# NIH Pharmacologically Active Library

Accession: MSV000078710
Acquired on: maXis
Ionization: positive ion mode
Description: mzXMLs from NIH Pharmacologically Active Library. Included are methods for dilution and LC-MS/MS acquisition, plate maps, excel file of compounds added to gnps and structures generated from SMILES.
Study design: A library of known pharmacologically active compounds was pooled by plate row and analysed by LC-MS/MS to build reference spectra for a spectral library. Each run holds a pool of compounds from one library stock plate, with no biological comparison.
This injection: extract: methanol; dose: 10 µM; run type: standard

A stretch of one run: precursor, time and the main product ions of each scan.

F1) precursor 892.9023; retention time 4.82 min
107.965 : 0.31
109.876 : 0.24
172.878 : 0.25
207.037 : 0.39
238.874 : 0.31
254.893 : 0.40
319.136 : 0.25
332.043 : 0.21
379.013 : 0.33
381.025 : 0.39
382.320 : 0.23
412.838 : 0.45
445.224 : 0.38
476.914 : 0.50
478.921 : 1.00
483.894 : 0.33
484.021 : 0.29
484.844 : 0.34
496.916 : 0.22
498.915 : 0.20
498.946 : 0.46
542.161 : 0.31
574.777 : 0.19
591.247 : 0.32
634.738 : 0.27
637.288 : 0.43
656.678 : 0.32
692.290 : 0.27
701.512 : 0.25
705.556 : 0.35
769.811 : 0.27
784.900 : 0.29
866.027 : 0.22
890.862 : 0.22
890.945 : 0.29
892.901 : 0.39

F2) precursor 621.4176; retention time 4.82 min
156.106 : 0.18
181.045 : 0.24
226.002 : 0.07
241.094 : 0.12
252.860 : 0.16
256.845 : 0.14
296.943 : 0.11
302.169 : 0.17
310.021 : 0.20
321.912 : 0.15
324.815 : 0.14
331.213 : 0.14
335.669 : 0.12
336.698 : 0.09
350.876 : 0.14
359.251 : 0.15
361.805 : 0.19
383.126 : 0.23
395.976 : 0.06
404.289 : 0.09
422.212 : 0.25
474.426 : 0.13
478.937 : 0.13
496.151 : 0.11
558.033 : 0.13
563.481 : 0.12
564.280 : 0.12
580.873 : 0.06
582.937 : 0.16
619.318 : 0.09
621.413 : 1.00

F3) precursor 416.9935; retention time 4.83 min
45.923 : 0.06
71.990 : 0.05
98.999 : 0.05
105.944 : 0.05
107.086 : 0.07
123.115 : 0.06
124.999 : 0.06
129.990 : 0.05
132.914 : 0.05
133.951 : 0.05
140.913 : 0.05
143.908 : 0.06
145.066 : 0.07
158.975 : 1.00
159.057 : 0.07
159.981 : 0.11
160.971 : 0.32
161.871 : 0.06
161.980 : 0.06
172.943 : 0.08
203.115 : 0.07
207.920 : 0.05
212.143 : 0.06
225.112 : 0.05
227.015 : 0.05
228.021 : 0.06
229.004 : 0.07
241.066 : 0.06
242.087 : 0.07
245.072 : 0.06
256.022 : 0.06
277.151 : 0.06
279.087 : 0.05
297.190 : 0.05
315.177 : 0.05
335.024 : 0.06

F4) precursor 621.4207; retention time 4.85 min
161.016 : 0.02
174.007 : 0.02
176.022 : 0.03
205.026 : 0.03
213.101 : 0.03
215.125 : 0.02
220.938 : 0.02
240.961 : 0.02
255.150 : 0.02
284.331 : 0.02
309.034 : 0.02
313.152 : 0.02
318.933 : 0.03
342.405 : 0.02
373.210 : 0.02
383.863 : 0.02
389.261 : 0.02
408.847 : 0.03
429.267 : 0.03
447.839 : 0.02
455.105 : 0.02
471.828 : 0.03
477.048 : 0.02
477.170 : 0.03
491.555 : 0.02
497.699 : 0.03
502.832 : 0.02
518.756 : 0.02
563.609 : 0.02
567.182 : 0.02
587.917 : 0.02
608.326 : 0.02
618.833 : 0.02
619.298 : 0.02
619.644 : 0.02
621.418 : 1.00

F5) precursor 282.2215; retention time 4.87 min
93.053 : 0.28
105.042 : 0.32
109.099 : 0.30
115.066 : 0.22
143.092 : 0.35
153.063 : 0.10
155.064 : 0.34
157.080 : 0.20
165.090 : 0.27
171.095 : 0.35
175.990 : 0.24
181.088 : 0.27
184.982 : 0.26
188.985 : 0.36
190.081 : 0.26
196.106 : 0.47
197.118 : 0.34
197.963 : 0.14
198.127 : 0.24
198.857 : 0.14
206.125 : 0.20
210.124 : 1.00
216.037 : 0.43
218.869 : 0.23
219.093 : 0.24
220.915 : 0.25
236.043 : 0.32
252.174 : 0.30
253.082 : 0.22

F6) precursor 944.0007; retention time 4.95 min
107.961 : 0.44
128.949 : 0.21
191.137 : 0.43
229.803 : 0.36
342.847 : 0.26
451.122 : 0.27
455.831 : 0.27
477.848 : 0.41
508.749 : 0.29
534.817 : 0.41
537.906 : 0.36
557.967 : 0.23
611.172 : 0.19
617.966 : 0.28
627.912 : 0.24
656.805 : 0.25
662.054 : 0.21
682.136 : 0.28
682.802 : 0.14
688.984 : 0.31
725.070 : 0.28
743.743 : 0.15
747.004 : 0.23
770.905 : 0.21
782.698 : 0.27
799.037 : 0.35
802.072 : 0.32
822.693 : 0.20
829.971 : 0.18
837.586 : 0.15
842.114 : 0.22
842.756 : 0.21
892.609 : 0.33
924.488 : 0.27
943.990 : 1.00

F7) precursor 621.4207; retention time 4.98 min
124.944 : 1.00
189.095 : 0.57
199.107 : 0.46
218.966 : 0.66
231.124 : 0.70
242.874 : 0.38
252.028 : 0.57
267.137 : 0.91
277.095 : 0.59
303.017 : 0.64
304.901 : 0.64
311.256 : 0.50
315.095 : 0.57
323.231 : 0.79
326.895 : 0.59
329.289 : 0.61
342.095 : 0.79
345.121 : 0.89
376.153 : 0.45
390.218 : 0.91
402.294 : 0.87
406.083 : 0.75
412.187 : 0.62
425.157 : 0.62
458.559 : 0.41
471.880 : 0.64
473.884 : 0.95
479.128 : 0.38
488.814 : 0.57
513.862 : 0.39
527.313 : 0.41
539.157 : 0.82
565.264 : 0.32
571.547 : 0.89
585.261 : 0.61
619.388 : 0.86

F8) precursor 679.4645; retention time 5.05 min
128.951 : 0.17
158.964 : 0.20
175.028 : 0.14
207.903 : 0.12
217.100 : 0.19
239.083 : 0.13
262.922 : 0.12
314.890 : 0.12
317.173 : 0.13
322.208 : 0.18
324.919 : 0.13
325.145 : 0.14
326.999 : 0.14
349.959 : 0.12
367.270 : 0.20
368.205 : 0.12
394.820 : 0.16
432.786 : 0.10
441.293 : 0.13
456.320 : 0.14
467.429 : 0.13
472.871 : 0.11
502.881 : 0.12
503.127 : 0.12
529.981 : 0.11
533.198 : 0.12
537.624 : 0.11
557.845 : 0.11
570.790 : 0.14
623.371 : 0.12
658.719 : 0.12
670.372 : 0.17
673.994 : 0.14
677.466 : 0.11
677.792 : 0.11
679.455 : 1.00

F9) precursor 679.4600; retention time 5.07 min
128.953 : 0.05
133.983 : 0.06
189.084 : 0.05
197.107 : 0.07
208.877 : 0.05
243.131 : 0.07
269.945 : 0.06
273.133 : 0.07
284.905 : 0.06
289.039 : 0.06
319.086 : 0.05
349.040 : 0.06
363.074 : 0.07
367.873 : 0.05
369.271 : 0.06
393.212 : 0.05
396.229 : 0.05
396.379 : 0.05
403.840 : 0.06
409.081 : 0.07
420.985 : 0.06
432.742 : 0.08
434.765 : 0.07
437.171 : 0.06
439.196 : 0.05
471.474 : 0.05
476.505 : 0.06
481.335 : 0.05
482.830 : 0.08
499.677 : 0.06
527.756 : 0.05
529.381 : 0.05
550.213 : 0.06
595.595 : 0.05
603.285 : 0.06
679.458 : 1.00

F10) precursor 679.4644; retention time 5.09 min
117.032 : 0.03
135.005 : 0.02
215.128 : 0.02
253.931 : 0.02
273.166 : 0.02
282.793 : 0.02
287.107 : 0.02
288.123 : 0.02
312.247 : 0.02
329.115 : 0.02
336.231 : 0.02
366.233 : 0.02
366.881 : 0.02
378.798 : 0.02
388.851 : 0.02
389.267 : 0.02
430.753 : 0.02
436.772 : 0.02
438.296 : 0.02
439.776 : 0.02
444.317 : 0.02
447.288 : 0.02
452.819 : 0.02
486.897 : 0.02
505.317 : 0.02
510.439 : 0.02
544.137 : 0.02
559.247 : 0.02
588.429 : 0.02
598.913 : 0.02
625.102 : 0.02
648.086 : 0.03
665.239 : 0.02
673.974 : 0.02
677.948 : 0.03
679.459 : 1.00

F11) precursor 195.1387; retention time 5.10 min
97.984 : 0.20
106.062 : 0.14
107.045 : 0.18
123.073 : 0.23
134.059 : 1.00
134.934 : 0.16
135.061 : 0.13
138.950 : 0.20
150.057 : 0.13
151.063 : 0.20
151.163 : 0.06
152.068 : 0.13
167.094 : 0.16
185.017 : 0.17
193.165 : 0.12

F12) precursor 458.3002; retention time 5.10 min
91.056 : 0.16
95.074 : 0.16
96.078 : 0.16
103.052 : 0.18
104.047 : 0.22
105.067 : 0.21
126.123 : 0.17
132.044 : 0.32
133.872 : 0.18
145.075 : 0.16
145.092 : 0.15
150.056 : 0.15
151.055 : 0.15
158.095 : 0.15
159.079 : 0.16
163.086 : 0.52
164.099 : 0.16
167.140 : 0.17
176.104 : 1.00
184.098 : 0.15
191.116 : 0.19
195.139 : 0.16
201.030 : 0.16
202.101 : 0.17
219.043 : 0.16
219.138 : 0.20
222.120 : 0.15
222.158 : 0.16
237.157 : 0.20
245.078 : 0.19
255.033 : 0.20
269.040 : 0.20
314.841 : 0.16
379.865 : 0.18
399.246 : 0.20
419.028 : 0.16

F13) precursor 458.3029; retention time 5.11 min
91.056 : 0.21
104.050 : 0.35
105.068 : 0.32
106.068 : 0.22
117.067 : 0.22
132.043 : 1.00
133.050 : 0.39
134.060 : 0.29
140.071 : 0.18
145.068 : 0.22
146.055 : 0.18
148.112 : 0.22
149.108 : 0.20
150.055 : 0.18
158.098 : 0.36
161.089 : 0.23
162.127 : 0.18
163.086 : 0.60
164.096 : 0.30
170.952 : 0.20
173.050 : 0.23
176.103 : 0.93
178.111 : 0.18
178.141 : 0.19
182.097 : 0.19
190.939 : 0.23
221.157 : 0.20
222.160 : 0.39
223.193 : 0.29
242.077 : 0.18
250.179 : 0.26
344.149 : 0.18
399.067 : 0.20
402.218 : 0.19
407.163 : 0.24
412.304 : 0.20

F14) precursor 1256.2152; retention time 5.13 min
209.980 : 0.24
273.134 : 0.16
302.138 : 0.16
308.209 : 0.16
335.201 : 0.24
336.209 : 0.19
343.348 : 0.15
353.199 : 0.18
420.655 : 0.17
465.546 : 0.14
486.726 : 0.16
502.471 : 0.18
584.337 : 0.11
634.407 : 0.19
648.360 : 0.19
713.482 : 0.17
732.933 : 0.15
759.936 : 0.11
768.867 : 0.14
788.361 : 0.14
798.790 : 0.22
800.225 : 0.22
821.895 : 0.22
831.905 : 0.12
859.969 : 0.11
868.753 : 0.17
912.281 : 0.13
916.693 : 0.15
942.404 : 0.11
943.993 : 1.00
944.963 : 0.18
946.012 : 0.12
972.842 : 0.14
1008.689 : 0.12
1010.270 : 0.18
1033.026 : 0.14

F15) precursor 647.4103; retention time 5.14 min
335.197 : 1.00
336.199 : 0.31
337.200 : 0.04
353.206 : 0.19
354.209 : 0.07

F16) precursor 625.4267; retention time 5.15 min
93.925 : 0.04
109.063 : 0.06
135.081 : 0.06
145.098 : 0.05
159.085 : 0.05
159.114 : 0.06
163.105 : 0.05
181.098 : 0.06
185.095 : 0.04
185.126 : 0.05
201.120 : 0.05
202.141 : 0.05
225.163 : 0.04
227.177 : 0.07
237.157 : 0.08
242.121 : 0.05
245.189 : 0.18
246.191 : 0.05
251.179 : 0.05
295.203 : 0.05
296.222 : 0.05
313.215 : 1.00
314.216 : 0.31
315.153 : 0.05
315.222 : 0.06

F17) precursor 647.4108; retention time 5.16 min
335.197 : 1.00
336.199 : 0.28
353.208 : 0.20
354.212 : 0.05

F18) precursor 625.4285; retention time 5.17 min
107.048 : 0.09
109.099 : 0.08
135.081 : 0.13
137.090 : 0.08
141.072 : 0.08
144.917 : 0.08
145.101 : 0.14
147.120 : 0.12
155.085 : 0.15
159.082 : 0.08
159.113 : 0.09
160.113 : 0.09
163.109 : 0.09
179.165 : 0.10
181.109 : 0.08
185.131 : 0.16
187.146 : 0.10
189.128 : 0.09
197.128 : 0.12
201.129 : 0.16
207.117 : 0.09
210.136 : 0.10
227.180 : 0.09
245.189 : 0.32
259.964 : 0.09
267.215 : 0.09
276.893 : 0.10
295.204 : 0.19
312.328 : 0.11
313.214 : 1.00
314.217 : 0.28
315.214 : 0.09
394.144 : 0.09
449.851 : 0.09
622.411 : 0.09
623.418 : 0.09

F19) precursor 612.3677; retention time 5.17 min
96.945 : 0.23
102.850 : 0.25
132.046 : 0.35
159.047 : 0.23
164.099 : 0.29
176.085 : 0.26
177.114 : 0.25
181.037 : 0.33
191.110 : 0.23
193.126 : 0.34
229.131 : 0.27
232.146 : 1.00
233.143 : 0.53
263.160 : 0.23
275.979 : 0.23
279.143 : 0.37
297.077 : 0.23
297.193 : 0.25
298.134 : 0.34
301.140 : 0.37
305.145 : 0.23
317.125 : 0.27
335.162 : 0.23
350.063 : 0.28
350.145 : 0.23
378.032 : 0.24
379.202 : 0.47
419.146 : 0.23
434.170 : 0.23
436.144 : 0.28
454.180 : 0.25
460.676 : 0.26
497.029 : 0.24
508.319 : 0.25
554.287 : 0.29
608.857 : 0.23

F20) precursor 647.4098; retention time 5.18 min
172.820 : 0.10
182.965 : 0.10
190.131 : 0.10
193.153 : 0.09
216.992 : 0.11
221.104 : 0.12
245.184 : 0.12
262.112 : 0.09
270.299 : 0.11
285.110 : 0.12
290.113 : 0.09
306.976 : 0.09
307.695 : 0.09
309.909 : 0.09
314.361 : 0.08
335.196 : 1.00
336.143 : 0.09
336.199 : 0.54
338.933 : 0.10
339.164 : 0.08
340.338 : 0.10
347.131 : 0.09
353.131 : 0.11
353.208 : 0.34
354.211 : 0.19
354.314 : 0.10
367.083 : 0.09
379.194 : 0.10
454.795 : 0.08
481.204 : 0.10
493.821 : 0.09
506.315 : 0.09
516.745 : 0.09
529.651 : 0.11
547.741 : 0.11
597.968 : 0.08

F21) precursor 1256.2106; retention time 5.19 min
107.965 : 0.26
278.169 : 0.18
332.228 : 0.22
335.198 : 0.31
336.190 : 0.21
352.189 : 0.18
353.211 : 0.22
551.371 : 0.22
560.777 : 0.19
624.102 : 0.14
694.219 : 0.21
715.828 : 0.26
737.033 : 0.33
770.628 : 0.16
772.973 : 0.29
793.679 : 0.19
796.429 : 0.20
796.591 : 0.18
801.768 : 0.27
802.963 : 0.26
853.369 : 0.20
879.309 : 0.22
892.995 : 0.19
943.992 : 1.00
944.983 : 0.73
945.038 : 0.29
945.504 : 0.16
948.535 : 0.20
957.870 : 0.18
968.717 : 0.25
1035.868 : 0.20
1040.819 : 0.28
1052.209 : 0.16
1102.695 : 0.20
1154.642 : 0.15
1210.621 : 0.35

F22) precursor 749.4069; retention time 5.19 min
99.926 : 0.14
171.050 : 0.16
259.092 : 0.14
281.135 : 0.09
303.119 : 0.13
303.159 : 0.15
321.676 : 0.09
331.227 : 0.15
358.142 : 0.12
367.171 : 0.16
392.786 : 0.14
399.886 : 0.10
405.987 : 0.12
419.113 : 0.12
419.447 : 0.12
420.867 : 0.12
436.152 : 0.11
437.191 : 1.00
438.033 : 0.10
438.199 : 0.56
439.191 : 0.15
447.962 : 0.14
468.846 : 0.16
482.288 : 0.14
499.063 : 0.09
529.771 : 0.13
530.857 : 0.12
548.701 : 0.14
563.930 : 0.12
565.931 : 0.09
576.104 : 0.15
579.243 : 0.13
589.781 : 0.11
590.105 : 0.14
670.810 : 0.13
696.596 : 0.09

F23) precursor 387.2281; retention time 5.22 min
50.954 : 0.25
67.034 : 0.25
104.043 : 0.23
123.119 : 0.23
132.041 : 0.30
133.065 : 0.28
145.080 : 0.28
149.066 : 0.25
151.016 : 0.28
162.073 : 0.27
163.088 : 0.25
179.099 : 0.33
183.105 : 0.31
189.100 : 0.69
190.106 : 0.27
190.952 : 0.23
191.021 : 0.40
191.115 : 1.00
194.095 : 0.27
195.083 : 0.27
196.088 : 0.33
205.133 : 0.86
216.942 : 0.27
219.099 : 0.27
220.138 : 0.36
221.151 : 0.22
233.089 : 0.23
236.132 : 0.42
250.136 : 0.24
278.086 : 0.26
295.186 : 0.26
297.118 : 0.22
325.139 : 0.34
341.231 : 0.25
371.136 : 0.29
385.260 : 0.28

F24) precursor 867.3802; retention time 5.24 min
129.999 : 0.04
347.847 : 0.04
408.835 : 0.04
437.193 : 0.04
453.166 : 1.00
454.173 : 0.20
455.167 : 0.13
456.172 : 0.06

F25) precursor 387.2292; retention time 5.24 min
97.098 : 0.15
107.071 : 0.17
108.862 : 0.17
120.088 : 0.16
122.048 : 0.14
133.022 : 0.14
135.026 : 0.16
146.059 : 0.33
146.101 : 0.14
149.000 : 0.18
149.063 : 0.18
153.124 : 0.15
161.132 : 0.16
163.086 : 0.86
175.010 : 0.17
175.146 : 0.15
189.108 : 0.23
191.115 : 1.00
195.117 : 0.18
203.106 : 0.14
205.132 : 0.62
206.133 : 0.44
208.998 : 0.15
224.073 : 0.16
236.119 : 0.16
237.145 : 0.15
249.140 : 0.14
256.041 : 0.15
264.156 : 0.17
272.962 : 0.15
306.133 : 0.15
310.137 : 0.16
310.165 : 0.16
325.133 : 0.15
327.057 : 0.18
334.168 : 0.17

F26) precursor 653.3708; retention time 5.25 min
45.025 : 0.12
155.049 : 0.10
222.946 : 0.10
226.952 : 0.06
232.035 : 0.07
241.093 : 0.10
244.875 : 0.07
253.801 : 0.11
303.017 : 0.12
303.124 : 0.09
306.129 : 0.08
318.155 : 0.07
326.905 : 0.12
360.863 : 0.08
373.183 : 0.08
389.137 : 0.06
405.374 : 0.09
407.251 : 0.11
432.808 : 0.06
433.115 : 0.07
435.479 : 0.07
436.152 : 0.09
436.472 : 0.06
437.193 : 1.00
437.275 : 0.08
437.309 : 0.10
438.194 : 0.37
438.750 : 0.06
439.129 : 0.06
439.208 : 0.15
498.836 : 0.08
522.730 : 0.06
552.929 : 0.09
565.136 : 0.06
588.723 : 0.07
651.409 : 0.07

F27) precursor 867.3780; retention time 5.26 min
78.984 : 0.13
151.902 : 0.06
191.806 : 0.06
213.046 : 0.10
246.098 : 0.09
258.061 : 0.08
307.056 : 0.09
313.208 : 0.07
329.372 : 0.14
333.183 : 0.08
384.015 : 0.08
389.161 : 0.09
425.695 : 0.06
431.840 : 0.07
436.439 : 0.08
437.167 : 0.11
437.196 : 0.08
447.784 : 0.13
452.336 : 0.08
453.163 : 1.00
454.057 : 0.08
454.168 : 0.36
455.163 : 0.25
456.178 : 0.08
457.201 : 0.07
511.802 : 0.08
512.352 : 0.07
530.118 : 0.06
539.601 : 0.15
549.377 : 0.08
582.461 : 0.08
591.827 : 0.08
595.163 : 0.09
700.847 : 0.07
701.105 : 0.09
737.222 : 0.07

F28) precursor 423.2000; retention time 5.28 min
114.101 : 0.12
137.137 : 0.11
143.083 : 0.18
150.129 : 0.13
188.922 : 0.14
198.933 : 0.11
208.986 : 0.11
223.086 : 0.15
227.078 : 0.11
237.141 : 0.14
248.163 : 0.16
249.897 : 0.16
251.166 : 0.13
263.890 : 0.10
268.169 : 0.11
278.133 : 0.10
281.195 : 0.15
284.925 : 0.19
288.860 : 0.17
289.127 : 0.15
296.196 : 0.13
303.024 : 0.12
308.893 : 0.13
311.101 : 0.12
312.120 : 0.10
313.201 : 0.12
323.034 : 0.13
323.338 : 0.16
324.954 : 0.10
333.186 : 0.14
341.227 : 0.14
351.148 : 0.10
352.865 : 0.13
369.084 : 0.12
420.712 : 0.12
423.198 : 1.00

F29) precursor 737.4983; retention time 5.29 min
119.089 : 0.06
155.835 : 0.10
245.149 : 0.11
304.950 : 0.10
313.197 : 0.10
333.251 : 0.10
370.718 : 0.12
385.111 : 0.09
395.789 : 0.10
407.821 : 0.10
408.308 : 0.07
408.924 : 0.09
423.197 : 0.09
432.874 : 0.08
437.199 : 0.16
438.167 : 0.08
454.150 : 0.12
477.261 : 0.05
512.815 : 0.13
550.815 : 0.09
572.736 : 0.05
575.225 : 0.08
581.870 : 0.10
588.201 : 0.05
604.757 : 0.05
616.715 : 0.08
618.050 : 0.07
621.092 : 0.06
629.698 : 0.08
642.726 : 0.10
654.857 : 0.12
718.994 : 0.08
733.492 : 0.09
734.430 : 0.07
735.931 : 0.09
737.497 : 1.00

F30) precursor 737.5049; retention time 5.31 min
134.869 : 0.06
215.134 : 0.09
250.183 : 0.08
266.961 : 0.10
294.158 : 0.07
295.306 : 0.06
303.117 : 0.09
319.178 : 0.07
323.216 : 0.06
323.252 : 0.07
325.155 : 0.07
333.971 : 0.06
366.100 : 0.07
375.906 : 0.06
385.146 : 0.10
395.904 : 0.09
423.079 : 0.07
437.179 : 0.08
437.791 : 0.08
438.183 : 0.08
501.061 : 0.10
510.866 : 0.07
531.609 : 0.11
536.978 : 0.06
545.358 : 0.06
551.296 : 0.06
562.225 : 0.07
576.472 : 0.07
608.395 : 0.09
613.211 : 0.07
671.335 : 0.10
676.099 : 0.09
691.201 : 0.08
720.831 : 0.07
735.477 : 0.07
737.501 : 1.00

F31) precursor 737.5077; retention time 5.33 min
149.126 : 0.05
160.012 : 0.06
258.919 : 0.05
271.875 : 0.06
284.925 : 0.05
324.183 : 0.06
350.861 : 0.07
364.947 : 0.05
371.228 : 0.06
394.124 : 0.05
397.839 : 0.07
437.186 : 0.06
442.837 : 0.06
451.169 : 0.05
467.984 : 0.05
473.213 : 0.05
476.261 : 0.06
494.923 : 0.06
504.346 : 0.04
514.417 : 0.04
520.884 : 0.06
532.789 : 0.04
535.790 : 0.05
568.211 : 0.05
584.755 : 0.06
605.683 : 0.06
606.869 : 0.07
608.660 : 0.06
614.631 : 0.05
619.714 : 0.04
641.324 : 0.04
672.057 : 0.04
684.732 : 0.06
730.880 : 0.05
735.558 : 0.04
737.500 : 1.00

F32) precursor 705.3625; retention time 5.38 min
53.978 : 0.08
159.070 : 0.11
174.927 : 0.14
226.949 : 0.17
278.007 : 0.11
278.880 : 0.12
284.147 : 0.11
291.152 : 0.13
291.182 : 0.14
293.165 : 0.10
295.179 : 0.15
304.127 : 0.12
317.205 : 0.08
321.184 : 0.10
338.878 : 0.15
342.950 : 0.17
381.095 : 0.10
389.935 : 0.14
413.092 : 0.11
417.912 : 0.13
428.855 : 0.12
430.968 : 0.12
436.965 : 0.10
437.191 : 1.00
437.879 : 0.13
438.188 : 0.34
440.190 : 0.12
450.248 : 0.12
466.276 : 0.09
475.129 : 0.09
488.805 : 0.13
496.820 : 0.12
582.759 : 0.09
587.217 : 0.10
597.511 : 0.11
600.722 : 0.15

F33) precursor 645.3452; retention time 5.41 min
121.043 : 0.35
207.080 : 0.24
248.925 : 0.26
259.117 : 0.38
303.131 : 0.26
329.863 : 0.26
348.026 : 0.25
367.930 : 0.37
381.212 : 0.26
390.757 : 0.24
394.966 : 0.24
405.057 : 0.25
416.834 : 0.32
420.202 : 0.24
432.792 : 0.38
434.134 : 0.26
437.189 : 1.00
438.193 : 0.59
440.478 : 0.21
446.240 : 0.32
458.389 : 0.47
459.527 : 0.19
467.893 : 0.26
487.978 : 0.44
498.490 : 0.32
534.173 : 0.36
547.182 : 0.23
551.717 : 0.21
556.989 : 0.35
584.269 : 0.21
587.255 : 0.28
589.109 : 0.26
604.195 : 0.22
624.052 : 0.39
629.249 : 0.38
637.740 : 0.26

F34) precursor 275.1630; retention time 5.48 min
61.991 : 0.32
117.065 : 0.35
133.058 : 0.23
136.081 : 1.00
137.928 : 0.37
160.925 : 0.54
163.137 : 0.31
168.923 : 0.34
170.096 : 0.38
181.035 : 0.28
186.083 : 0.46
196.169 : 0.29
199.934 : 0.43
201.928 : 0.32
204.178 : 0.48
208.923 : 0.29
211.975 : 0.30
215.891 : 0.44
216.166 : 0.36
216.939 : 0.36
234.948 : 0.54
244.104 : 0.26
245.065 : 0.31
248.100 : 0.11

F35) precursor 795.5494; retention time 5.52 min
135.003 : 0.20
211.127 : 0.22
241.124 : 0.21
250.183 : 0.23
301.115 : 0.20
303.038 : 0.15
323.160 : 0.15
352.279 : 0.14
354.873 : 0.09
371.248 : 0.19
372.080 : 0.18
381.208 : 0.16
412.793 : 0.14
412.854 : 0.17
439.192 : 0.23
441.226 : 0.16
446.182 : 0.14
466.019 : 0.12
468.187 : 0.12
482.257 : 0.14
496.044 : 0.19
506.073 : 0.09
557.060 : 0.13
561.055 : 0.21
565.122 : 0.13
567.168 : 0.17
619.313 : 0.17
620.304 : 0.23
657.331 : 0.18
661.215 : 0.11
681.492 : 0.19
732.329 : 0.11
747.347 : 0.13
758.324 : 0.13
765.658 : 0.14
795.546 : 1.00

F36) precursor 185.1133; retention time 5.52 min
96.937 : 0.29
101.950 : 1.00
119.080 : 0.27
120.079 : 0.24
130.952 : 0.34
134.943 : 0.31
155.059 : 0.26
156.079 : 0.24
171.082 : 0.40

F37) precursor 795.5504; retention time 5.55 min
123.108 : 0.14
243.939 : 0.18
281.128 : 0.17
289.896 : 0.14
292.072 : 0.21
293.070 : 0.09
296.823 : 0.10
323.151 : 0.14
355.101 : 0.16
377.038 : 0.08
383.079 : 0.07
411.153 : 0.14
435.197 : 0.14
436.186 : 0.10
437.205 : 0.09
440.866 : 0.14
451.841 : 0.09
453.951 : 0.07
460.817 : 0.11
499.107 : 0.15
504.306 : 0.09
522.093 : 0.12
545.210 : 0.09
575.178 : 0.06
607.227 : 0.13
623.327 : 0.10
653.254 : 0.07
662.438 : 0.08
674.976 : 0.13
679.976 : 0.15
713.269 : 0.14
715.354 : 0.11
721.831 : 0.12
781.902 : 0.10
789.138 : 0.11
795.546 : 1.00

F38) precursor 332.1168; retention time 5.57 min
72.080 : 0.15
81.963 : 0.16
95.045 : 0.17
123.043 : 0.50
128.003 : 0.18
140.917 : 0.16
141.025 : 0.23
151.121 : 0.15
154.016 : 1.00
155.016 : 0.16
156.011 : 0.25
159.851 : 0.17
166.068 : 0.23
167.019 : 0.17
170.054 : 0.20
179.021 : 0.16
180.013 : 0.15
184.095 : 0.16
192.137 : 0.17
195.064 : 0.17
201.027 : 0.16
211.098 : 0.20
212.069 : 0.50
213.081 : 0.32
222.245 : 0.21
223.079 : 0.19
230.039 : 0.27
232.063 : 0.20
233.023 : 0.32
237.108 : 0.17
238.157 : 0.18
241.069 : 0.18
268.120 : 0.19
276.054 : 0.30
277.062 : 0.21
278.045 : 0.31

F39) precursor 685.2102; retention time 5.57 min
79.100 : 0.11
96.127 : 0.09
112.930 : 0.09
125.070 : 0.10
146.029 : 0.09
175.096 : 0.09
175.996 : 0.12
192.076 : 0.09
197.073 : 0.09
245.100 : 0.10
254.251 : 0.09
269.801 : 0.10
282.150 : 0.11
288.745 : 0.09
297.020 : 0.10
298.038 : 0.26
299.028 : 0.09
300.024 : 0.09
306.997 : 0.09
315.972 : 0.09
341.074 : 0.11
344.910 : 0.09
353.142 : 0.10
354.094 : 1.00
355.037 : 0.09
355.095 : 0.21
356.095 : 0.23
357.089 : 0.09
361.979 : 0.10
362.854 : 0.09
364.057 : 0.12
372.130 : 0.09
523.371 : 0.10
565.457 : 0.11
649.637 : 0.11
682.271 : 0.10

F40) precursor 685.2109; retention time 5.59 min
158.954 : 0.11
220.208 : 0.15
221.083 : 0.13
228.899 : 0.10
256.886 : 0.13
276.042 : 0.14
295.094 : 0.11
297.036 : 0.17
298.035 : 0.13
300.031 : 0.12
332.899 : 0.14
337.886 : 0.10
340.051 : 0.10
349.252 : 0.21
352.133 : 0.12
352.836 : 0.17
352.862 : 0.18
354.093 : 1.00
354.130 : 0.16
354.217 : 0.15
355.102 : 0.29
356.090 : 0.34
356.900 : 0.14
357.113 : 0.16
372.111 : 0.17
393.464 : 0.16
396.451 : 0.10
440.837 : 0.16
457.814 : 0.12
463.890 : 0.11
470.713 : 0.14
474.964 : 0.17
476.783 : 0.17
533.010 : 0.10
553.228 : 0.13
558.865 : 0.12
